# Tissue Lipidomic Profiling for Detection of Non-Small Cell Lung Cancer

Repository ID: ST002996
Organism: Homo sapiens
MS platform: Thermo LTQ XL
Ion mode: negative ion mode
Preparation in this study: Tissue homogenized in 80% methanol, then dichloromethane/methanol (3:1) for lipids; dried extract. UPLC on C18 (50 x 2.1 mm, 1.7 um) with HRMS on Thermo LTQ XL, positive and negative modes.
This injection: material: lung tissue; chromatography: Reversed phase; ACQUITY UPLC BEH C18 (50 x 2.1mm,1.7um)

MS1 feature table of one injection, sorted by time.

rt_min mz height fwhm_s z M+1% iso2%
5.72 169.0510 1.9e5 29 - - -
5.72 138.0184 1.9e5 27 - - -
5.72 301.0849 1.8e5 14 - - -
5.72 147.0300 1.2e5 14 - - -
5.72 183.0667 1.1e5 28 - - -
5.72 187.0411 1.1e5 30 - - -
5.72 188.0457 1.1e5 45 - - -
5.72 176.0456 1.0e5 39 - - -
5.72 159.0664 9.3e4 31 - - -
5.72 189.0297 7.0e4 34 - - -
5.72 224.0570 7.0e4 30 - - -
5.72 216.0409 6.4e4 27 - - -
5.72 247.9211 6.1e4 17 - - -
5.72 922.6123 5.8e4 9 - - -
5.72 201.0773 5.6e4 17 - - -
5.72 164.0342 5.4e4 17 - - -
5.72 266.0880 5.2e4 12 - - -
5.72 242.0568 4.8e4 16 - - -
5.74 902.5931 4.3e5 15 1 70 21
5.74 1175.7781 3.6e5 13 1 96 35
5.74 814.5621 3.0e5 24 - - -
5.74 182.0462 1.2e5 24 - - -
5.74 397.3687 1.2e5 14 - - -
5.74 177.0296 1.1e5 38 - - -
5.74 150.0297 1.1e5 41 - - -
5.74 135.0300 1.1e5 46 - - -
5.74 163.0139 1.1e5 38 - - -
5.74 196.0621 1.0e5 28 - - -
5.74 157.0396 1.0e5 46 - - -
5.74 175.0247 9.7e4 38 - - -
5.74 587.4342 8.0e4 7 - - -
5.74 110.0234 7.9e4 27 - - -
5.74 953.5980 7.2e4 8 - - -
5.74 204.0296 6.4e4 28 - - -
5.74 648.9147 6.0e4 9 - - -
5.74 163.9980 5.7e4 9 - - -
5.74 573.4185 5.5e4 8 - - -
5.74 218.0465 5.0e4 16 - - -
5.74 178.0248 4.9e4 14 - - -
5.74 237.0777 4.9e4 17 - - -
5.74 180.0301 4.6e4 10 - - -
5.76 836.5825 1.6e5 21 - - -
5.76 106.0396 1.3e5 35 - - -
5.76 208.8481 9.0e4 30 - - -
5.76 299.9192 8.7e4 16 - - -
5.76 275.0691 8.3e4 24 - - -
5.76 206.0463 6.7e4 29 - - -
5.76 208.0622 6.6e4 27 - - -
5.76 260.9831 6.1e4 14 - - -
5.76 150.0185 5.8e4 14 - - -
5.76 171.0554 5.4e4 16 - - -
5.76 198.0777 5.3e4 22 - - -
5.76 834.5660 5.0e4 12 - - -
5.76 181.0134 4.9e4 8 - - -
5.78 142.0398 2.4e5 61 - - -
5.78 148.0505 1.7e5 46 - - -
5.78 191.0354 4.8e4 22 - - -
5.78 234.0416 4.6e4 20 - - -
5.80 165.9051 1.2e5 24 - - -
5.80 245.0577 5.6e4 9 - - -
5.80 214.0617 5.5e4 21 - - -
5.80 115.0387 5.2e4 8 - - -
5.82 157.0509 2.2e5 44 - - -
5.82 724.4927 1.2e5 24 - - -
5.82 212.0459 9.3e4 35 - - -
5.82 163.0503 7.9e4 68 - - -
5.82 236.0573 7.1e4 37 - - -
5.82 182.0086 6.4e4 22 - - -
5.84 1068.6701 3.0e5 17 1 49 -
5.84 145.0509 1.8e5 27 - - -
5.84 183.0750 9.0e4 31 - - -
5.84 196.0509 7.9e4 34 - - -
5.84 175.0504 7.2e4 14 - - -
5.84 879.5868 6.1e4 12 - - -
5.84 247.0623 5.8e4 12 - - -
5.86 233.1542 1.2e5 10 - - -
5.86 232.9879 4.8e4 10 - - -
5.88 572.4731 3.4e5 9 - - -
5.90 753.5079 1.3e5 24 - - -
5.90 795.5589 1.3e5 14 1 44 -
5.90 593.4895 8.5e4 7 - - -
5.90 126.0183 6.5e4 37 - - -
5.90 144.9906 6.3e4 8 - - -
5.90 158.0810 5.0e4 13 - - -
5.92 690.5085 5.0e5 12 1 38 -
5.92 849.5679 2.9e5 17 - - -
5.92 684.5034 1.1e5 15 - - -
5.92 210.8834 1.1e5 12 - - -
5.92 725.4957 6.9e4 13 - - -
5.94 810.5659 2.5e5 12 - - -
5.94 765.5598 2.1e5 8 - - -
5.94 791.5925 1.9e5 12 1 45 -
5.94 779.5235 1.3e5 14 - - -
5.94 187.6337 1.2e5 12 - - -
5.94 508.4735 1.0e5 8 - - -
5.94 132.0289 9.7e4 25 - - -
5.95 818.5160 5.7e5 12 - - -
5.95 819.5195 5.4e5 13 - - -
5.95 227.0768 3.4e5 68 - - -
5.95 794.5570 2.8e5 17 - - -
5.95 737.5383 2.8e5 12 - - -
5.95 767.5174 1.9e5 14 - - -
5.95 186.8929 1.1e5 14 - - -
5.95 754.5112 8.5e4 17 - - -
5.97 742.5024 9.5e4 12 - - -
5.97 743.5440 9.0e4 12 - - -
5.97 193.0346 7.2e4 18 - - -
5.97 715.4927 6.9e4 12 - - -
5.97 193.3850 5.1e4 8 - - -
5.99 766.5040 3.3e5 12 - - -
5.99 764.5575 2.9e5 13 - - -
5.99 792.5194 1.6e5 9 - - -
5.99 741.5060 1.2e5 12 - - -
5.99 837.5859 1.2e5 14 - - -
6.01 158.9743 1.9e5 14 - - -
6.01 169.0146 1.3e5 57 - - -
6.01 920.5872 8.3e4 9 - - -
6.03 732.4995 4.2e5 9 - - -
6.03 820.5723 2.2e5 34 - - -
6.03 738.5410 9.2e4 12 - - -
6.03 234.0663 8.2e4 19 - - -
6.03 179.0552 8.0e4 56 - - -
6.03 125.8986 6.2e4 12 - - -
6.03 168.0302 5.7e4 14 - - -
6.03 174.0663 5.5e4 21 - - -
6.05 733.5041 3.3e5 10 1 34 -
6.05 811.5330 2.7e5 13 - - -
6.05 619.5056 2.6e5 7 1 41 -
6.05 713.4968 2.4e5 14 1 27 -
6.05 707.4869 2.3e5 8 - - -
6.05 534.4888 1.5e5 8 - - -
6.05 178.9767 1.5e5 64 - - -
6.05 196.0619 1.0e5 38 - - -
6.05 197.0658 9.7e4 40 - - -
6.05 703.4924 8.9e4 15 - - -
6.05 325.1845 7.4e4 7 - - -
6.05 166.0135 6.8e4 17 - - -
6.05 674.4783 6.6e4 6 - - -
6.05 271.2277 5.9e4 10 - - -
6.05 654.4927 5.6e4 12 - - -
6.05 172.0142 4.8e4 9 - - -
6.07 700.4928 1.4e5 17 - - -
6.07 175.0605 9.3e4 21 - - -
6.07 145.0031 7.8e4 61 - - -
6.07 193.0510 7.2e4 30 - - -
6.07 187.0411 6.0e4 15 - - -
6.09 944.5883 4.3e5 15 1 44 29
6.09 766.5405 2.9e5 15 1 61 -
6.09 729.5090 1.1e5 12 - - -
6.09 146.0446 7.2e4 21 - - -
6.09 237.0413 6.2e4 27 - - -
6.09 210.0413 6.2e4 15 - - -
6.09 297.2432 4.6e4 7 - - -
6.11 894.5476 3.8e5 15 - - -
6.11 235.0625 2.3e5 31 - - -
6.11 206.9720 2.2e5 67 - - -
6.11 206.6417 1.0e5 14 - - -
6.11 191.0353 8.7e4 34 - - -
6.11 206.0462 7.4e4 13 - - -
6.11 186.0664 6.1e4 20 - - -
6.11 206.8925 5.8e4 10 - - -
6.13 773.5796 3.4e5 15 - - -
6.13 760.5580 2.9e5 14 - - -
6.13 163.9072 6.3e4 16 - - -
6.15 194.0464 1.8e5 37 - - -
6.17 133.0129 5.6e5 10 - - -
6.17 816.5303 2.5e5 9 1 41 47
6.17 895.5518 2.0e5 15 - - -
6.17 827.4833 1.2e5 13 - - -
6.17 195.0667 9.9e4 15 - - -
6.17 200.0458 9.9e4 37 - - -
6.17 177.0296 9.5e4 42 - - -
6.17 194.0351 8.5e4 54 - - -
6.17 159.0662 7.8e4 14 - - -
6.17 207.0405 7.6e4 15 - - -
6.17 184.0618 7.5e4 27 - - -
6.17 215.0565 6.1e4 9 - - -
6.17 740.5086 5.0e4 9 - - -
6.17 201.0771 4.6e4 14 - - -
6.19 674.5140 4.8e5 12 1 45 -
6.19 826.4937 1.7e5 16 - - -
6.19 149.0345 1.1e5 43 - - -
6.19 144.0443 7.4e4 8 - - -
6.19 251.0573 6.3e4 8 - - -
6.19 142.0227 6.1e4 21 - - -
6.19 240.9264 5.9e4 8 - - -
6.19 202.0613 5.0e4 7 - - -
6.21 131.0352 2.2e5 35 - - -
6.21 902.5775 2.0e5 12 1 46 -
6.21 761.5616 1.5e5 13 - - -
6.21 774.5824 1.5e5 14 - - -
6.21 208.0620 6.9e4 27 - - -
6.21 101.0230 5.6e4 19 - - -
6.23 794.5343 1.7e5 24 - - -
6.23 213.0410 1.0e5 10 - - -
6.23 791.4887 8.6e4 8 - - -
6.23 199.0252 8.2e4 27 - - -
6.23 106.0396 7.1e4 28 - - -
6.23 227.0569 6.5e4 9 - - -
6.23 164.0343 5.8e4 12 - - -
6.23 928.5956 5.8e4 19 - - -
6.23 218.0464 5.7e4 9 - - -
6.23 301.0847 5.6e4 12 - - -
6.23 147.0552 5.4e4 13 - - -
6.23 455.1022 4.6e4 10 - - -
6.24 849.5418 1.2e5 8 - - -
6.24 621.4835 1.0e5 12 - - -
6.24 726.5098 9.9e4 23 - - -
6.24 970.6046 9.5e4 13 1 68 -
6.24 870.5933 8.8e4 19 - - -
6.24 211.0254 7.1e4 22 - - -
6.24 233.1543 6.9e4 29 - - -
6.24 691.5121 6.5e4 6 - - -
6.24 125.8989 6.0e4 10 - - -
6.24 783.5190 4.8e4 7 - - -
6.26 169.0509 1.7e5 38 - - -
6.26 289.0554 1.1e5 31 - - -
6.26 724.9113 6.9e4 20 - - -
6.26 129.0544 6.1e4 20 - - -
6.26 149.9933 5.9e4 10 - - -
6.26 262.0732 5.1e4 16 - - -
6.26 110.0233 5.0e4 21 - - -
6.28 239.0281 1.6e5 35 - - -
6.28 553.4952 8.7e4 7 - - -
6.28 233.0465 8.6e4 14 - - -
6.28 842.5474 7.5e4 8 - - -
6.28 236.0573 7.1e4 28 - - -
6.28 175.0248 6.9e4 29 - - -
6.28 134.0460 6.4e4 17 - - -
6.28 190.0250 5.7e4 16 - - -
6.28 175.0504 5.4e4 15 - - -
6.28 180.0558 4.8e4 17 - - -
6.30 158.0348 3.2e5 32 - - -
6.30 101.0629 1.7e5 13 - - -
6.30 113.9875 1.6e5 45 - - -
6.30 101.0609 1.3e5 13 - - -
6.30 117.0193 1.3e5 24 - - -
6.30 137.0344 1.1e5 39 - - -
6.30 101.1726 7.7e4 20 - - -
6.30 156.0303 7.3e4 35 - - -
6.30 273.0606 6.9e4 12 - - -
6.30 123.0186 6.2e4 15 - - -
6.30 238.0362 4.9e4 13 - - -
6.32 717.5265 2.6e5 27 - - -
6.32 219.0415 1.6e5 26 - - -
6.32 194.1378 1.3e5 28 - - -
6.32 101.1743 9.4e4 14 - - -
6.32 125.0231 6.7e4 21 - - -
6.32 194.3886 5.6e4 28 - - -
6.32 648.9148 5.6e4 8 - - -
6.34 879.5335 1.2e5 9 - - -
6.34 821.5751 1.1e5 35 - - -
6.34 166.0400 7.5e4 22 - - -
6.34 201.0410 7.2e4 42 - - -
6.34 164.0455 7.0e4 27 - - -
6.34 247.0623 6.8e4 9 - - -
6.34 532.9255 6.4e4 23 - - -
6.34 149.0233 5.7e4 27 - - -
6.34 104.0240 5.3e4 14 - - -
6.36 846.5400 9.0e4 10 - - -
6.38 659.5142 3.6e5 14 1 53 -
6.38 793.5342 2.4e5 15 - - -
6.38 768.5172 1.6e5 23 - - -
6.38 735.5152 1.1e5 10 - - -
6.38 275.0400 8.0e4 24 - - -
6.38 196.9097 7.0e4 31 - - -
6.38 136.9980 5.0e4 23 - - -
6.40 716.5239 5.1e5 31 - - -
6.40 811.5306 4.8e5 16 - - -
6.40 700.5291 3.0e5 12 1 38 -
6.40 802.4832 2.3e5 20 1 56 -
6.40 325.1843 7.5e4 35 - - -
6.40 732.4830 6.5e4 12 - - -
6.40 308.0403 5.1e4 20 - - -
6.42 792.5286 2.1e5 15 - - -
6.42 846.5882 1.6e5 21 1 63 -
6.42 814.5389 1.3e5 20 - - -
6.42 200.6417 1.1e5 15 - - -
6.42 208.6338 6.8e4 8 - - -
6.42 206.0464 6.3e4 18 - - -
6.42 158.0811 5.0e4 17 - - -
6.44 819.5511 1.7e5 17 - - -
6.44 882.5226 8.3e4 8 - - -
6.44 205.0513 8.3e4 47 - - -
6.44 205.0347 7.5e4 17 - - -
6.44 125.8988 6.0e4 8 - - -
6.44 153.0294 4.9e4 6 - - -
6.46 742.5391 4.6e5 18 1 56 -
6.46 825.5647 3.5e5 15 - - -
6.46 759.5194 1.6e5 10 - - -
6.46 896.5638 1.2e5 14 - - -
6.46 185.0348 9.7e4 16 - - -
6.46 726.5453 6.1e4 12 - - -
6.46 200.8925 5.2e4 15 - - -
6.48 848.5426 4.8e5 9 1 46 -
6.48 142.0398 1.9e5 24 - - -
6.48 662.4773 1.3e5 16 1 59 -
6.48 215.0568 9.6e4 6 - - -
6.48 864.5761 9.0e4 8 - - -
6.48 699.4984 7.9e4 5 - - -
6.48 271.2278 5.9e4 5 - - -
6.48 116.0339 5.3e4 21 - - -
6.50 812.5518 3.8e5 7 1 52 -
6.50 761.5315 2.4e5 9 - - -
6.50 174.0663 7.2e4 8 - - -
6.50 189.0298 5.5e4 6 - - -
6.50 168.0556 5.4e4 5 - - -
6.51 152.0342 9.5e4 59 - - -
6.51 170.0460 7.6e4 18 - - -
6.51 145.0032 7.2e4 5 - - -
6.51 159.0552 5.5e4 7 - - -
6.53 787.5501 3.3e5 8 1 37 -
6.53 865.5772 8.3e4 12 - - -
6.53 280.0928 6.3e4 12 - - -
6.55 132.0190 4.3e5 21 - - -
6.55 736.5306 1.1e5 7 - - -
6.55 290.0687 9.6e4 9 - - -
6.55 208.0256 8.7e4 10 - - -
6.55 208.8850 6.3e4 18 - - -
6.55 139.0137 6.0e4 27 - - -
6.55 323.0794 5.7e4 10 - - -
6.55 175.0138 5.5e4 10 - - -
6.57 761.5559 2.3e5 11 - - -
6.57 752.5899 1.2e5 15 - - -
6.57 154.0399 1.2e5 52 - - -
6.57 195.0304 1.1e5 35 - - -
6.57 802.4957 6.2e4 6 - - -
6.59 734.5006 2.0e5 28 - - -
6.59 835.4668 1.1e5 15 - - -
6.59 814.5629 1.0e5 10 - - -
6.59 210.0302 8.7e4 20 - - -
6.59 117.0192 8.5e4 10 - - -
6.59 163.0026 8.0e4 17 - - -
6.59 148.0140 7.2e4 23 - - -
6.59 142.0497 5.6e4 20 - - -
6.61 886.2663 8.6e4 6 - - -
6.61 666.0595 5.9e4 10 - - -
6.63 708.4984 2.7e5 14 1 55 -
6.65 751.5863 5.6e5 16 - - -
6.65 862.5976 4.7e5 13 1 60 -
6.65 690.4990 2.2e5 30 - - -
6.65 790.5630 1.5e5 8 - - -
6.65 886.4386 1.3e5 15 - - -
6.65 689.5602 1.2e5 11 - - -
6.65 117.0190 1.1e5 13 - - -
6.65 411.3846 7.8e4 8 - - -
6.65 166.0400 6.5e4 13 - - -
6.67 191.1068 9.9e4 23 - - -
6.67 735.5040 7.4e4 8 - - -
6.67 192.0305 6.7e4 98 - - -
6.69 734.5356 4.8e5 14 1 41 -
6.69 163.0139 8.1e4 40 - - -
6.71 221.6401 1.4e5 27 - - -
6.71 570.5011 8.5e4 12 - - -
6.71 225.0611 8.2e4 38 - - -
6.71 101.3981 5.7e4 22 - - -
6.73 885.4361 2.7e5 27 - - -
6.73 886.4804 1.9e5 36 - - -
6.73 953.5394 1.5e5 20 - - -
6.74 885.4612 5.8e5 31 1 51 15
6.74 221.3894 2.7e5 28 - - -
6.74 914.5744 1.6e5 23 - - -
6.74 101.2868 1.1e5 27 - - -
6.74 179.0554 6.0e4 18 - - -
6.76 636.4823 1.9e5 13 - - -
6.76 930.6003 1.3e5 17 - - -
6.76 219.0413 1.3e5 25 - - -
6.76 885.4112 1.2e5 22 - - -
6.76 884.8468 9.4e4 8 - - -
6.78 790.5367 5.7e5 12 1 57 16
6.78 569.4984 3.5e5 14 - - -
6.78 585.4851 2.2e5 19 1 36 -
6.78 920.5846 9.3e4 9 - - -
6.78 101.2851 7.3e4 30 - - -
6.78 137.0343 6.2e4 10 - - -
6.78 111.0186 5.8e4 13 - - -
6.80 904.6062 1.8e5 9 1 84 -
6.80 558.4659 1.5e5 15 - - -
6.80 234.0416 6.1e4 7 - - -
6.82 946.6041 9.7e4 15 - - -
6.82 101.3968 5.4e4 32 - - -
6.84 704.5252 1.6e5 7 - - -
6.86 118.0033 2.6e5 67 - - -
6.86 696.4975 1.1e5 30 - - -
6.86 193.0511 8.0e4 9 - - -
6.86 215.8371 7.4e4 10 - - -
6.86 149.0232 7.0e4 21 - - -
6.86 136.9980 6.3e4 36 - - -
6.88 163.9071 8.0e4 29 - - -
6.88 204.0294 6.4e4 16 - - -
6.88 597.4849 6.1e4 21 - - -
6.90 594.5109 1.0e5 12 - - -
6.90 705.5254 7.2e4 10 - - -
6.90 236.0573 5.3e4 24 - - -
6.92 141.0195 5.2e5 52 - - -
6.92 768.5565 1.5e5 38 - - -
6.92 763.5890 1.1e5 15 - - -
6.92 186.8808 5.5e4 7 - - -
6.92 582.5088 5.3e4 10 - - -
6.94 231.9312 4.4e5 69 - - -
